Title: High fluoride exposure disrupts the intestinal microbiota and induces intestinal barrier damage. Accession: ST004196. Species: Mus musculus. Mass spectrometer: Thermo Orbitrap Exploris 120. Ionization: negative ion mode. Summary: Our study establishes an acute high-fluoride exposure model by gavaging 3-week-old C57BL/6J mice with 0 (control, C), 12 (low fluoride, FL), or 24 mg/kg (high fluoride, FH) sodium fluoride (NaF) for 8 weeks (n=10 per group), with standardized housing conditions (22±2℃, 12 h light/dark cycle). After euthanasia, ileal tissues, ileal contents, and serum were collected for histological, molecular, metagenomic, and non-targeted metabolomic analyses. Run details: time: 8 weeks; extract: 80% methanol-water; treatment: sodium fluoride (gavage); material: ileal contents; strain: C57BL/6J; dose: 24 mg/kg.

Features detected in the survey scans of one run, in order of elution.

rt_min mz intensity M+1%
4.59 90.7308 1.6e6 -
4.59 425.2888 7.8e5 -
4.59 109.8359 6.7e5 -
4.59 113.3224 5.7e5 -
4.59 815.0602 5.0e5 -
4.59 520.3626 3.9e5 -
4.60 980.4873 9.9e5 -
4.60 90.8422 4.1e5 -
4.60 257.0814 7.3e5 -
4.60 104.6132 6.7e5 -
4.61 783.4705 2.9e6 46
4.61 109.7251 2.1e6 -
4.61 109.8366 1.0e6 -
4.61 478.3162 9.0e5 40
4.61 549.3060 3.7e5 -
4.61 539.3224 5.6e5 -
4.61 93.7967 4.2e5 -
4.61 767.8749 4.0e5 109
4.62 979.4866 2.3e6 -
4.62 325.2014 1.7e6 18
4.62 423.2738 1.7e6 25
4.62 79.9570 7.6e5 -
4.62 104.6134 5.8e5 -
4.62 801.5509 9.4e5 37
4.63 927.4934 6.9e5 62
4.63 661.2749 6.4e5 -
4.63 593.3587 4.7e5 -
4.63 491.2636 4.5e5 -
4.63 538.3194 3.7e5 -
4.63 463.3051 4.8e5 -
4.63 555.3508 4.6e5 -
4.63 435.2853 4.5e5 -
4.64 439.2688 2.0e6 25
4.64 136.8913 1.6e6 -
4.64 946.5327 7.9e5 -
4.64 419.2563 5.0e5 -
4.64 305.1240 3.7e5 -
4.64 429.2408 3.6e5 -
4.64 600.3206 7.8e5 30
4.64 751.3744 6.9e5 -
4.64 670.2673 5.6e5 -
4.64 716.4003 5.2e5 -
4.64 501.2533 3.9e5 -
4.65 375.2150 1.8e6 21
4.65 197.8076 1.4e6 -
4.65 418.2261 1.3e6 -
4.65 239.1284 1.3e6 -
4.65 195.8104 8.5e5 -
4.65 199.8047 5.2e5 -
4.65 311.2220 4.4e5 -
4.65 426.1942 4.3e5 -
4.65 358.1759 4.2e5 -
4.65 607.4204 4.1e5 -
4.65 153.8682 3.7e5 -
4.65 976.6143 1.6e6 66
4.65 799.5349 1.6e6 -
4.65 499.7518 1.5e6 53
4.65 809.5192 1.4e6 40
4.65 473.2515 1.4e6 41
4.65 341.1957 7.0e5 -
4.65 117.0191 5.4e5 -
4.65 277.7698 5.2e5 -
4.65 93.7968 4.5e5 -
4.65 423.1499 4.4e5 -
4.65 279.7664 4.4e5 -
4.66 847.5117 2.7e6 43
4.66 893.5067 2.1e6 63
4.66 833.5163 1.2e6 -
4.66 495.2953 1.1e6 35
4.66 702.8871 1.1e6 -
4.66 112.8178 5.7e5 -
4.66 913.4648 5.3e5 -
4.66 520.2415 5.2e5 -
4.66 101.3169 4.5e5 -
4.66 871.5786 7.2e5 -
4.66 202.8861 5.1e5 -
4.66 375.1430 4.9e5 -
4.66 784.4731 1.3e6 -
4.66 931.4851 9.2e5 65
4.67 90.1693 1.8e6 -
4.67 132.9232 1.6e6 -
4.67 468.2595 1.4e6 -
4.67 442.3166 1.2e6 -
4.67 132.8677 4.6e5 -
4.67 504.3317 3.9e5 -
4.67 90.6191 3.0e6 -
4.67 90.3932 1.6e6 -
4.67 703.8940 8.6e5 88
4.67 859.5553 8.4e5 -
4.67 933.5001 6.1e5 83
4.67 295.2272 4.1e5 -
4.68 783.4695 2.7e6 -
4.68 851.5347 2.2e6 44
4.68 735.5039 1.9e6 40
4.68 476.3006 1.7e6 36
4.68 470.2754 1.2e6 -
4.68 445.2527 9.6e5 -
4.68 829.5449 6.5e5 -
4.68 815.4619 6.1e5 -
4.68 203.3899 5.5e5 -
4.68 503.1940 4.9e5 -
4.68 113.3205 4.7e5 -
4.68 419.2283 4.3e5 -
4.68 850.5299 2.2e6 -
4.68 357.1733 2.2e6 -
4.68 90.7308 1.5e6 -
4.68 835.5316 1.3e6 -
4.68 500.7586 1.1e6 -
4.68 444.2595 9.8e5 -
4.68 960.6183 9.4e5 71
4.68 733.4876 7.2e5 -
4.68 113.3223 5.9e5 -
4.68 446.2562 4.7e5 -
4.68 831.5582 3.9e5 -
4.69 410.1927 1.1e6 -
4.69 737.5178 1.0e6 37
4.69 523.2203 4.5e5 -
4.69 837.5460 4.3e5 -
4.69 106.3892 3.8e5 -
4.69 467.2644 3.7e5 -
4.70 456.2935 1.9e6 -
4.70 353.2321 1.3e6 -
4.70 532.3019 7.3e5 -
4.70 497.3108 4.8e5 -
4.70 810.5216 4.0e5 -
4.70 389.1628 1.4e6 -
4.70 501.2614 4.7e5 -
4.71 475.2670 8.4e5 -
4.71 106.3906 7.6e5 -
4.71 970.7073 6.4e5 52
4.71 974.4949 5.5e5 48
4.71 600.3200 4.8e5 -
4.71 101.2788 4.6e5 -
4.71 947.4759 3.2e6 50
4.71 427.1422 1.5e6 -
4.71 390.2125 1.1e6 -
4.71 363.1934 9.7e5 -
4.71 634.3044 8.9e5 -
4.71 88.3841 7.7e5 -
4.71 555.2112 6.7e5 35
4.71 445.1527 6.1e5 -
4.71 405.1577 4.4e5 -
4.71 492.2727 4.4e5 -
4.71 925.5165 4.1e5 -
4.72 467.2098 1.3e6 -
4.72 285.2066 7.9e5 -
4.72 375.1585 4.7e5 -
4.72 351.2169 4.4e5 -
4.72 895.3784 3.8e5 74
4.72 593.3587 1.1e6 44
4.72 325.2014 8.6e5 21
4.72 831.4286 5.3e5 51
4.72 88.4958 3.7e5 -
4.73 531.2985 2.1e6 -
4.73 841.4576 1.4e6 56
4.73 520.3633 1.3e6 31
4.73 913.3876 1.1e6 56
4.73 423.2738 8.1e5 28
4.74 471.3106 2.1e6 29
4.74 517.3165 1.0e6 39
4.74 236.0719 5.0e5 -
4.74 489.3214 4.2e5 41
4.74 295.6087 5.1e5 29
4.74 477.1084 4.1e5 -
4.74 297.6146 3.6e5 -
4.75 933.4682 1.0e6 49
4.75 550.3166 9.0e5 45
4.75 429.1580 7.2e5 28
4.75 556.3301 7.1e5 -
4.75 289.1204 5.5e5 -
4.75 316.6319 5.3e5 -
4.75 392.2278 4.9e5 -
4.75 455.1737 3.8e5 -
4.75 365.2091 8.7e5 21
4.75 277.7696 5.9e5 -
4.75 497.0921 4.1e5 34
4.76 377.2323 2.9e6 26
4.76 197.8076 2.1e6 -
4.76 195.8105 1.6e6 -
4.76 199.8046 1.1e6 -
4.76 279.7666 5.5e5 -
4.76 955.4891 4.4e5 56
4.76 316.7785 4.1e5 -
4.76 543.2986 3.6e5 35
4.76 136.8914 1.7e6 -
4.76 815.5653 1.5e6 48
4.76 627.3525 7.7e5 44
4.76 349.2144 7.6e5 -
4.76 413.1624 5.0e5 37
4.76 476.1110 4.7e5 -
4.76 721.5245 4.4e5 -
4.76 477.1578 3.7e5 -
4.77 591.3431 2.6e6 38
4.77 553.3373 1.5e6 -
4.77 629.3682 9.3e5 28
4.77 499.3087 8.2e5 40
4.77 390.2126 6.6e5 -
4.77 474.2529 5.4e5 -
4.77 343.2117 1.2e6 23
4.77 486.3431 7.4e5 35
